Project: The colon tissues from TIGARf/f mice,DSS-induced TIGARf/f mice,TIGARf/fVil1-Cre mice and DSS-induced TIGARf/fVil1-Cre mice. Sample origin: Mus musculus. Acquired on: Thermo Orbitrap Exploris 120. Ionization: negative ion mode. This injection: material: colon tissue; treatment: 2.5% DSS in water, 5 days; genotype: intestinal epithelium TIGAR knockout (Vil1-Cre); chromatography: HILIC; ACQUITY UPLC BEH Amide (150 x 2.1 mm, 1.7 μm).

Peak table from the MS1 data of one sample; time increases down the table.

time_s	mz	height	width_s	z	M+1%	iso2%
239	190.859	8.1e5	16	-	-	-
239	198.904	1.5e5	4	-	-	-
239	452.278	1.2e6	2	1	24	4
239	144.866	6.8e5	16	-	-	-
239	506.325	2.9e5	2	1	31	-
239	216.781	1.9e5	16	-	-	-
239	214.783	1.9e5	16	-	-	-
240	217.878	3.2e5	15	-	-	-
240	524.278	1.2e6	2	1	30	-
240	120.032	3.3e5	2	-	-	-
240	504.310	3.1e5	3	1	30	-
240	883.534	1.8e5	2	1	59	-
240	614.368	1.7e5	3	1	32	-
240	885.549	2.2e5	2	1	39	15
241	562.313	4.6e5	2	1	26	-
241	538.269	1.7e5	2	-	-	-
241	502.295	4.7e5	2	1	27	-
241	565.288	2.2e5	2	1	27	-
241	638.299	1.7e5	2	1	34	-
241	428.086	1.6e5	2	-	-	-
242	304.104	6.0e5	4	1	15	-
242	158.939	5.1e5	36	-	-	-
242	116.929	3.9e5	6	-	-	-
242	370.069	3.1e5	2	2	49	-
242	741.146	2.1e5	2	1	39	-
242	756.488	1.8e5	2	1	39	-
242	120.032	3.3e5	2	-	-	-
242	857.518	2.6e5	2	1	49	-
242	560.297	2.6e5	2	1	27	-
243	466.294	4.6e5	2	1	25	-
243	466.330	3.0e5	2	1	22	-
243	192.856	5.4e5	16	-	-	-
244	476.278	1.0e6	2	1	27	-
244	598.373	5.7e5	2	1	36	8
244	464.314	5.4e5	2	1	28	-
244	120.032	3.5e5	2	-	-	-
244	534.282	3.5e5	2	1	24	-
244	89.024	3.4e5	3	-	-	-
244	537.256	1.6e5	2	1	24	-
245	586.336	2.4e5	3	1	31	-
246	184.000	4.2e5	3	-	-	-
246	140.010	3.8e5	2	-	-	-
246	450.262	7.0e5	2	1	23	-
246	438.299	6.9e5	2	1	24	-
246	157.062	1.6e5	6	-	-	-
246	369.228	6.9e5	2	1	21	-
246	939.642	6.1e5	2	1	63	50
246	963.686	4.6e5	2	1	55	17
246	966.659	4.3e5	2	1	58	17
247	120.032	3.4e5	3	-	-	-
247	119.947	3.4e5	11	-	-	-
247	197.852	1.1e6	16	-	-	-
247	219.978	3.1e5	35	-	-	-
247	117.056	3.0e5	1	-	-	-
248	570.341	5.5e5	2	1	33	6
248	162.042	1.6e5	3	-	-	-
249	119.947	3.9e5	2	-	-	-
249	89.024	3.4e5	1	-	-	-
249	120.032	3.2e5	3	-	-	-
249	115.015	3.5e5	3	-	-	-
249	158.021	3.7e5	3	-	-	-
250	119.947	4.1e5	1	-	-	-
251	407.280	2.1e5	2	1	29	-
252	119.947	4.9e5	1	-	-	-
252	383.094	2.3e5	4	1	17	-
252	224.023	1.7e5	2	-	-	-
253	122.976	1.1e6	9	1	3	-
253	114.031	4.0e5	2	-	-	-
253	129.019	3.7e5	4	1	7	-
253	97.004	3.3e5	1	-	-	-
253	116.929	3.2e5	4	-	-	-
253	242.014	2.3e5	2	-	-	-
253	214.995	1.8e5	3	-	-	-
253	99.009	1.7e5	3	-	-	-
253	87.009	8.1e5	3	-	-	-
253	99.009	2.1e5	13	-	-	-
254	116.929	3.0e5	2	-	-	-
254	496.304	3.3e5	2	1	29	-
255	87.009	7.7e5	3	1	4	-
255	120.032	3.4e5	6	-	-	-
257	89.024	5.9e5	5	1	4	-
257	116.929	2.8e5	3	-	-	-
257	161.009	6.3e5	3	1	7	-
257	71.014	1.9e5	10	-	-	-
257	407.280	1.7e5	2	1	27	-
258	120.032	3.2e5	2	-	-	-
258	374.992	2.8e5	35	-	-	-
258	116.929	3.0e5	4	-	-	-
258	258.868	1.7e5	4	-	-	-
259	549.104	7.4e5	2	1	31	6
259	274.048	3.6e5	2	2	27	-
260	119.947	4.5e5	3	-	-	-
260	89.024	4.2e5	2	1	5	-
260	115.040	2.3e5	1	-	-	-
260	129.019	2.0e5	1	-	-	-
261	122.976	6.8e5	5	-	-	-
261	178.018	2.0e5	3	-	-	-
261	266.044	1.8e5	11	-	-	-
261	195.855	8.8e5	18	-	-	-
261	87.009	6.3e5	5	-	-	-
261	199.038	5.9e5	2	1	6	37
261	243.018	1.9e5	9	-	-	-
262	163.061	7.5e5	3	1	7	-
262	223.082	7.5e5	2	1	9	-
262	199.850	6.5e5	18	-	-	-
262	201.848	2.8e5	18	-	-	-
262	119.947	4.4e5	3	-	-	-
262	116.929	3.3e5	3	-	-	-
262	89.024	4.3e5	2	-	-	-
263	112.986	4.6e5	1	-	-	-
263	89.024	4.1e5	3	-	-	-
264	299.006	4.8e5	36	1	12	-
264	120.032	3.3e5	6	1	6	-
264	117.056	2.9e5	2	-	-	-
264	293.063	2.4e5	12	-	-	-
264	143.991	1.6e5	42	-	-	-
264	190.054	1.6e5	2	-	-	-
265	381.009	1.8e5	35	-	-	-
266	119.947	5.2e5	8	-	-	-
267	89.024	4.6e5	2	-	-	-
267	124.991	3.5e5	3	-	-	-
267	246.088	3.0e5	2	1	15	-
268	87.009	6.7e5	10	-	-	-
269	85.004	1.3e6	3	-	-	-
269	255.026	2.0e5	2	1	13	-
270	119.017	2.0e5	8	-	-	-
270	144.866	1.1e6	2	-	-	-
270	192.856	9.1e5	2	-	-	-
270	146.863	7.8e5	2	-	-	-
270	171.885	4.8e5	2	-	-	-
270	217.878	4.5e5	1	-	-	-
270	244.897	2.4e5	1	-	-	-
270	247.892	1.8e5	1	-	-	-
270	194.853	1.7e5	2	-	-	-
271	219.845	1.4e6	2	-	-	-
271	245.895	1.2e6	1	-	-	-
271	218.876	1.1e6	1	-	-	-
271	261.892	8.8e5	1	-	-	-
271	221.842	8.1e5	3	-	-	-
271	259.816	6.5e5	2	-	-	-
271	263.889	5.4e5	1	-	-	-
271	220.873	3.0e5	1	-	-	-
271	171.831	2.9e5	3	-	-	-
271	186.864	1.9e5	2	-	-	-
271	256.822	1.6e5	3	-	-	-
271	169.834	9.5e5	2	-	-	-
271	143.869	8.3e5	1	-	-	-
271	193.854	8.3e5	1	-	-	-
271	225.926	6.8e5	2	-	-	-
271	201.802	5.3e5	3	-	-	-
271	268.855	4.1e5	2	-	-	-
271	145.865	3.9e5	1	-	-	-
271	267.858	3.4e5	1	-	-	-
271	270.852	2.8e5	2	-	-	-
271	147.861	2.7e5	1	-	-	-
271	198.908	2.5e5	3	-	-	-
271	175.828	2.3e5	19	-	-	-
271	154.869	1.6e5	3	-	-	-
271	176.826	1.1e6	19	-	-	-
271	155.866	9.2e5	3	-	-	-
271	186.925	7.0e5	2	-	-	-
271	236.980	6.7e5	3	-	-	-
271	89.024	5.7e5	6	-	-	-
271	132.900	4.7e5	3	-	-	-
271	488.092	4.3e5	2	-	-	-
271	299.963	4.2e5	1	-	-	-
271	161.009	4.1e5	3	-	-	-
271	171.889	3.7e5	3	-	-	-
271	269.854	3.6e5	1	-	-	-
271	193.816	2.4e5	2	-	-	-
271	296.054	2.4e5	3	-	-	-
271	121.944	2.3e5	27	-	-	-
271	99.009	2.2e5	9	-	-	-
271	211.109	2.0e5	1	-	-	-
271	272.944	1.9e5	2	-	-	-
271	271.850	1.6e5	1	-	-	-
272	159.845	5.0e5	3	-	-	-
272	268.801	4.2e5	2	-	-	-
272	262.784	3.8e5	2	-	-	-
272	160.935	3.7e5	3	-	-	-
272	141.980	3.5e5	2	-	-	-
272	266.804	3.3e5	2	-	-	-
272	203.087	3.2e5	3	-	-	-
272	173.886	3.0e5	3	-	-	-
272	80.965	2.4e5	3	-	-	-
272	270.798	2.3e5	2	-	-	-
272	264.781	2.3e5	2	-	-	-
272	243.028	1.9e5	3	-	-	-
272	150.887	1.9e5	2	-	-	-
272	181.000	1.7e5	2	-	-	-
272	206.975	1.7e5	2	-	-	-
272	236.967	1.6e5	1	-	-	-
272	210.842	1.6e5	2	-	-	-
272	106.981	6.7e5	3	-	-	-
272	151.026	6.5e5	2	-	-	-
272	79.957	3.9e5	3	-	-	-
272	177.860	3.1e5	6	-	-	-
272	202.803	2.5e5	2	-	-	-
272	260.787	2.4e5	2	-	-	-
272	399.096	2.1e5	2	1	27	31
